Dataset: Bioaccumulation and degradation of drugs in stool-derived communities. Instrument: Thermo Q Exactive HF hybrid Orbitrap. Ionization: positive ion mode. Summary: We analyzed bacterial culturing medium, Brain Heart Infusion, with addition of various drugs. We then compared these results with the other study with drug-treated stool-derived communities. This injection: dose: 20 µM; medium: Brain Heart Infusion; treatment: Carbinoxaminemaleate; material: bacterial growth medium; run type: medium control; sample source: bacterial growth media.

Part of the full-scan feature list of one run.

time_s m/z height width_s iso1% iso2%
114 127.0867 5.7e5 3 - -
114 503.2533 5.3e5 3 - -
114 194.1177 4.3e5 6 - -
114 180.1131 3.9e5 4 - -
114 369.2138 3.8e5 5 - -
114 335.1715 3.7e5 4 - -
114 316.1869 3.5e5 3 - -
114 343.1292 3.5e5 2 - -
115 324.2031 1.8e6 3 18 -
115 237.1598 1.4e6 4 - -
115 520.2406 7.4e5 3 - -
115 399.2241 7.3e5 6 - -
115 511.1490 6.8e5 4 22 -
115 324.1291 6.4e5 4 - -
115 347.1966 5.6e5 3 - -
115 140.1070 5.5e5 3 - -
115 224.1283 4.6e5 4 - -
115 136.0759 3.7e5 5 - -
115 239.1501 3.6e5 3 - -
115 360.2131 3.3e5 6 - -
115 234.1337 3.3e5 5 - -
115 273.1599 4.5e6 2 18 -
115 232.1543 2.2e6 3 13 -
115 153.0407 2.0e6 3 - -
115 169.2571 1.4e6 2 - -
115 287.1714 1.1e6 4 - -
115 270.1449 1.0e6 5 - -
115 501.2713 1.0e6 2 - -
115 329.0432 8.7e5 5 - -
115 113.0712 7.2e5 3 - -
115 110.0604 7.2e5 3 - -
115 66.1159 6.5e5 3 - -
115 312.1302 5.4e5 3 - -
115 84.1263 4.5e5 3 - -
115 431.2655 4.3e5 5 - -
115 300.1708 3.5e5 3 - -
115 365.1822 4.0e6 3 19 -
115 120.0810 2.4e6 5 - -
115 507.2816 2.2e6 3 26 -
115 134.0714 2.0e6 3 - -
115 128.1071 2.0e6 3 - -
115 427.2189 1.9e6 3 27 -
115 324.0641 1.3e6 5 - -
115 479.2117 1.2e6 4 29 -
115 68.1300 9.6e5 2 - -
115 203.0485 9.3e5 4 - -
115 133.0721 7.2e5 3 - -
115 266.1864 6.9e5 4 - -
115 211.1078 6.5e5 5 - -
115 196.1445 6.2e5 3 - -
115 202.1802 6.0e5 3 - -
115 275.1391 5.5e5 4 - -
115 212.1031 5.2e5 7 - -
115 188.1394 5.0e5 3 - -
115 370.0698 4.9e5 6 - -
115 230.1155 4.7e5 5 - -
115 337.2235 4.1e5 3 - -
115 103.0545 3.8e5 3 - -
115 118.1228 3.8e5 9 - -
115 375.1663 3.7e5 2 - -
116 222.1714 3.2e6 3 10 -
116 206.0846 1.9e6 3 16 -
116 264.1344 1.6e6 5 16 -
116 479.2618 1.3e6 3 - -
116 231.1339 1.0e6 7 - -
116 62.7869 7.0e5 3 - -
116 406.1972 6.5e5 3 - -
116 62.7879 4.9e5 3 - -
116 449.2007 4.5e5 4 - -
116 251.1006 4.5e5 4 - -
116 322.1873 4.3e5 2 - -
116 206.1026 4.0e5 7 - -
116 339.1666 3.7e5 5 - -
116 138.0914 3.9e6 3 12 -
116 473.2763 3.7e6 3 26 -
116 544.2407 2.1e6 3 30 -
116 205.0643 1.8e6 3 10 -
116 475.2927 1.1e6 6 25 -
116 252.1473 8.5e5 3 - -
116 223.1442 7.2e5 5 - -
116 366.2021 7.1e5 3 - -
116 114.0552 6.9e5 5 - -
116 573.3037 4.8e5 3 - -
116 141.0659 4.7e5 6 - -
116 588.3754 4.1e5 3 - -
116 566.2728 3.8e5 2 - -
117 125.0711 3.9e6 5 8 -
117 203.1027 2.6e6 5 11 -
117 221.1034 1.6e6 3 - -
117 392.2546 1.3e6 3 28 -
117 295.1290 9.6e5 3 - -
117 604.3346 8.1e5 3 36 -
117 144.1019 5.8e5 8 - -
117 115.0869 5.8e5 3 - -
117 443.3232 5.0e5 5 - -
117 641.3293 4.5e5 3 - -
117 146.1289 4.2e5 3 - -
117 265.1182 3.8e5 6 - -
117 330.1812 3.6e5 3 - -
117 374.1824 3.5e5 3 - -
117 377.2267 2.9e6 7 - -
117 303.1704 2.3e6 6 21 -
117 262.0977 1.8e6 2 17 -
117 242.1863 1.2e6 2 - -
117 151.0866 1.0e6 3 - -
117 194.1289 8.4e5 2 - -
117 574.2868 6.5e5 2 - -
117 230.1863 6.0e5 2 - -
117 248.1395 5.5e5 7 - -
117 245.1285 5.1e5 6 - -
117 572.3659 4.8e5 3 - -
117 193.0973 4.7e5 3 - -
117 342.1810 4.4e5 4 - -
117 225.0846 4.4e5 4 - -
117 428.2507 4.1e5 3 - -
117 228.1343 4.1e5 5 - -
117 92.0373 3.8e5 12 - -
118 175.0867 2.1e6 2 - -
118 172.1081 2.0e6 2 - -
118 60.0643 2.0e6 8 - -
118 239.1754 1.9e6 2 14 -
118 215.0486 9.7e5 5 - -
118 60.0580 6.7e5 10 - -
118 259.1037 5.8e5 2 - -
118 184.0968 5.7e5 3 - -
118 275.1601 4.1e5 8 - -
118 318.2175 5.9e5 2 - -
118 390.1760 4.8e5 3 - -
118 84.0561 4.7e5 2 - -
118 150.0663 4.2e5 3 - -
118 313.1547 1.4e6 4 22 -
118 211.1190 1.3e6 3 - -
118 298.1146 1.0e6 3 - -
118 117.1024 9.3e5 3 - -
118 177.1386 7.1e5 2 - -
118 283.1288 5.6e5 3 - -
118 280.9956 5.6e5 4 - -
118 208.1556 5.2e5 2 - -
118 80.0250 4.2e5 19 - -
118 512.2875 4.1e5 5 - -
118 75.0688 4.1e5 2 - -
118 225.1598 3.9e5 9 - -
118 553.3788 3.8e5 7 - -
118 148.1080 3.4e5 5 - -
119 169.0972 4.3e6 3 9 -
119 90.0553 3.2e6 5 - -
119 402.3076 2.2e6 2 21 -
119 109.0763 1.6e6 2 - -
119 299.1965 1.5e6 3 24 -
119 138.1027 1.0e6 2 - -
119 147.0552 9.5e5 2 - -
119 158.0924 5.7e5 2 - -
119 246.1336 4.7e5 7 - -
119 184.0830 3.8e5 2 - -
119 285.1345 4.5e6 2 19 -
119 131.0947 3.0e6 3 - -
119 200.0918 2.3e6 3 10 -
119 441.3071 2.2e6 5 24 -
119 303.1339 1.3e6 2 - -
119 554.3295 9.8e5 4 37 -
119 473.3450 9.2e5 2 - -
119 213.1597 5.4e5 5 - -
119 839.5226 4.4e5 2 - -
119 130.5143 4.3e5 2 - -
119 309.2031 3.5e5 2 - -
119 223.1552 3.5e5 3 - -
119 760.4231 3.4e5 2 - -
120 746.4195 4.7e6 2 44 10
120 264.1707 3.1e6 3 13 -
120 62.7869 3.0e6 2 6 -
120 252.1473 3.0e6 2 - -
120 62.7879 2.3e6 2 7 -
120 594.3973 2.0e6 2 32 -
120 169.0608 1.9e6 3 - -
120 100.0508 1.3e6 2 - -
120 625.3668 1.1e6 2 - -
120 165.1022 1.1e6 2 - -
120 221.0920 9.2e5 5 - -
120 626.3681 8.7e5 2 34 -
120 273.1322 8.2e5 2 - -
120 351.0751 7.9e5 2 - -
120 160.1332 6.8e5 5 - -
120 128.0707 5.9e5 12 - -
120 501.2928 5.3e5 2 - -
120 291.1161 4.7e5 2 - -
120 81.0452 3.9e5 3 - -
120 137.1414 3.8e5 2 - -
120 231.1448 3.6e5 2 - -
120 259.1443 3.6e5 3 - -
120 370.2084 2.6e6 2 20 -
120 231.1127 1.8e6 2 - -
120 518.2586 1.7e6 3 26 -
120 186.0872 1.6e6 3 - -
120 196.0968 1.5e6 2 - -
120 210.1125 1.4e6 3 - -
120 99.0556 1.3e6 2 - -
120 333.1810 1.3e6 2 - -
120 552.3756 1.2e6 7 - -
120 176.0918 1.2e6 6 - -
120 252.1692 1.1e6 2 - -
120 273.1598 1.0e6 2 - -
120 110.0715 8.9e5 2 - -
120 534.2325 8.8e5 3 - -
120 271.1442 8.0e5 2 - -
120 241.1545 7.5e5 3 - -
120 198.1600 6.5e5 2 - -
120 124.0672 6.2e5 2 - -
120 184.1444 5.8e5 3 - -
120 390.2235 5.3e5 2 - -
120 871.4919 5.0e5 3 - -
120 550.1957 4.8e5 3 - -
120 124.0699 4.0e5 3 - -
120 351.2023 4.0e5 2 - -
120 301.1660 4.0e5 2 - -
120 470.2610 3.9e5 5 - -
120 541.3350 3.5e5 2 - -
120 495.3288 3.5e5 3 - -
120 322.1873 3.4e5 3 - -
120 255.1163 3.3e5 3 - -
120 200.1029 2.7e6 2 10 -
120 362.1935 1.6e6 3 - -
120 221.1284 6.1e5 4 - -
120 219.1240 4.1e5 3 - -
120 215.1026 3.9e5 6 - -
120 199.1189 3.5e5 2 - -
120 102.0552 3.5e5 20 - -
121 139.0866 4.7e6 3 9 -
121 237.1233 4.7e6 2 15 -
121 740.4555 3.3e6 2 43 8
121 247.1189 1.7e6 2 - -
121 239.1390 1.5e6 4 17 -
121 310.1872 8.4e5 2 - -
121 671.4130 8.2e5 2 - -
121 588.4325 6.6e5 2 - -
121 572.3451 6.2e5 2 - -
121 217.1295 5.7e5 2 - -
121 116.1072 5.4e5 12 - -
121 678.3967 3.3e5 2 - -
121 419.2149 3.1e6 2 - -
121 627.3169 1.2e6 2 44 -
121 366.2246 6.0e5 2 - -
121 429.3073 6.0e5 4 - -
122 223.0938 4.7e6 2 - -
122 489.3648 3.8e6 2 27 -
122 303.2390 2.7e6 3 13 -
122 216.0979 2.2e6 5 - -
122 61.2958 1.8e6 2 - -
122 452.2504 1.7e6 5 27 -
122 163.1230 1.3e6 3 - -
122 61.2968 1.2e6 3 - -
122 328.1658 1.2e6 2 18 -
122 374.1710 1.1e6 4 20 -
122 246.1832 1.1e6 2 - -
122 287.1422 9.9e5 3 - -
122 561.3129 8.2e5 2 25 -
122 120.0657 6.6e5 16 - -
122 267.1685 6.2e5 4 - -
122 113.0478 5.5e5 2 - -
122 207.1127 5.4e5 4 - -
122 152.0706 5.0e5 2 - -
122 165.1135 4.4e5 3 - -
122 386.1373 3.6e5 2 - -
122 531.3291 6.8e5 2 - -
122 345.1105 6.4e5 3 - -
122 692.3977 5.4e5 3 - -
122 408.2488 5.1e5 3 - -
122 137.0710 4.7e5 3 - -
122 240.1018 4.1e5 3 - -
122 283.1651 3.5e5 5 - -
122 717.4547 3.5e5 2 - -
122 129.1024 3.4e5 3 - -
122 232.1181 1.3e6 4 - -
122 327.2389 8.1e5 3 - -
122 166.1339 7.0e5 4 - -
122 644.4130 6.9e5 3 - -
122 332.2080 5.9e5 2 - -
122 233.0590 5.7e5 5 - -
122 251.1137 4.2e5 2 - -
122 259.1288 4.1e5 5 - -
122 434.2765 4.0e5 5 - -
122 322.7103 3.5e5 2 - -
122 244.0967 3.4e5 2 - -
123 378.2389 2.8e6 3 23 -
123 228.1706 1.5e6 2 - -
123 540.3756 1.1e6 3 24 -
123 401.2758 9.5e5 3 23 -
123 496.3237 9.1e5 3 28 -
123 348.1555 6.9e5 3 - -
123 316.1865 3.8e5 4 - -
123 417.2497 3.8e5 7 - -
123 436.2918 3.7e5 2 - -
123 228.1230 3.5e5 3 - -
123 98.8298 3.4e5 5 - -
123 249.0905 1.3e6 2 - -
123 303.1338 7.5e5 2 - -
123 523.3605 4.2e5 2 - -
124 131.1180 1.8e6 4 - -
124 498.3286 1.6e6 2 30 -
124 445.2445 1.1e6 5 63 -
124 101.0712 6.7e5 8 - -
124 392.1815 5.4e5 2 - -
124 243.0798 4.0e5 4 - -
124 435.2602 3.9e5 4 - -
124 194.0925 4.3e6 2 10 -
124 140.0706 2.6e6 2 - -
124 268.1292 2.2e6 2 11 -
124 192.0871 1.6e6 2 - -
124 174.1237 1.3e6 2 - -
124 213.1234 1.2e6 3 - -
124 151.0866 9.9e5 2 - -
124 228.0978 5.7e5 2 - -
124 324.1452 5.6e5 2 - -
124 240.1231 4.4e5 3 - -
124 157.0972 4.4e5 3 - -
124 684.3716 4.3e5 3 - -
124 678.4187 4.1e5 3 - -
124 199.0714 3.8e5 5 - -
124 358.1430 3.4e5 4 - -
125 171.1128 2.6e6 3 8 -
125 113.0712 1.7e6 3 - -
125 155.1179 1.2e6 2 - -
125 282.1925 1.1e6 3 - -
125 239.0849 1.0e6 3 - -
125 106.0865 9.1e5 3 - -
125 415.2914 7.8e5 3 21 -
125 414.2234 7.1e5 2 - -
125 359.2077 6.4e5 3 - -
125 154.1087 5.4e5 2 - -
125 273.1445 4.8e5 3 - -
125 126.0914 3.9e5 3 - -
125 288.1011 3.4e5 3 - -
125 314.0917 4.2e6 2 10 -
125 377.1457 2.4e6 2 18 -
125 273.1268 2.4e6 2 - -
125 210.1125 1.5e6 3 - -
125 234.6242 1.4e6 2 - -
125 172.0968 1.4e6 3 - -
125 270.2177 8.2e5 2 - -
125 238.1186 8.0e5 2 - -
125 532.3133 6.8e5 2 - -
125 172.1080 6.1e5 3 - -
125 285.1553 5.8e5 2 - -
125 708.4296 5.4e5 2 - -
125 319.1655 1.3e6 3 - -
125 388.2920 1.3e6 3 - -
125 337.2234 9.5e5 3 - -
125 143.1179 9.2e5 3 - -
125 447.2603 6.9e5 8 - -
125 218.1388 6.1e5 3 - -
125 90.0917 6.0e5 4 - -
125 251.1393 5.8e5 3 - -
125 643.3820 5.3e5 2 - -
125 355.1865 5.0e5 7 - -
125 304.2020 5.0e5 2 - -
125 238.1077 3.4e5 3 - -
126 199.1441 1.3e6 4 - -
126 176.1281 1.2e6 2 - -
126 159.1128 1.1e6 2 - -
126 252.1820 1.1e6 2 - -
126 147.0765 7.8e5 2 - -
126 226.1545 6.4e5 2 - -
126 280.1659 4.9e5 3 - -
126 511.2510 4.9e5 2 - -
126 154.0975 4.7e5 2 - -
126 459.2632 4.3e5 5 - -
126 205.0971 4.2e5 2 - -
126 385.2085 3.4e5 5 - -
126 241.1546 4.7e6 2 - -
126 132.1132 4.6e6 2 - -
126 269.0882 4.2e6 3 13 -
126 485.3448 3.1e6 3 27 -
126 231.1164 2.6e6 9 - -
126 213.0872 1.2e6 3 - -
126 215.1391 1.0e6 3 - -
126 107.0706 8.9e5 23 - -
126 215.0850 5.3e5 2 - -
127 407.2388 3.2e6 4 26 -
127 564.3507 2.0e6 2 30 -
127 443.2502 1.5e6 2 - -
127 256.2022 1.4e6 2 - -
127 576.3503 1.3e6 2 - -
127 343.2149 1.2e6 2 - -
127 449.2738 1.1e6 2 - -
127 739.4132 1.1e6 2 - -
127 247.1289 7.9e5 5 - -
127 234.1053 7.7e5 2 - -
127 238.1915 3.2e6 2 10 -
127 110.0715 3.2e6 2 - -
127 60.0643 2.3e6 10 - -
127 503.1996 2.3e6 2 - -
127 293.1722 2.1e6 2 - -
127 257.1007 2.0e6 2 - -
127 234.1123 1.7e6 2 - -
127 335.0437 1.2e6 4 - -
127 271.1651 1.1e6 3 - -
127 673.3192 9.2e5 3 - -
127 790.4130 9.1e5 7 46 -
127 82.0536 9.0e5 2 - -
127 134.1177 7.2e5 2 - -
127 314.1788 6.7e5 3 - -
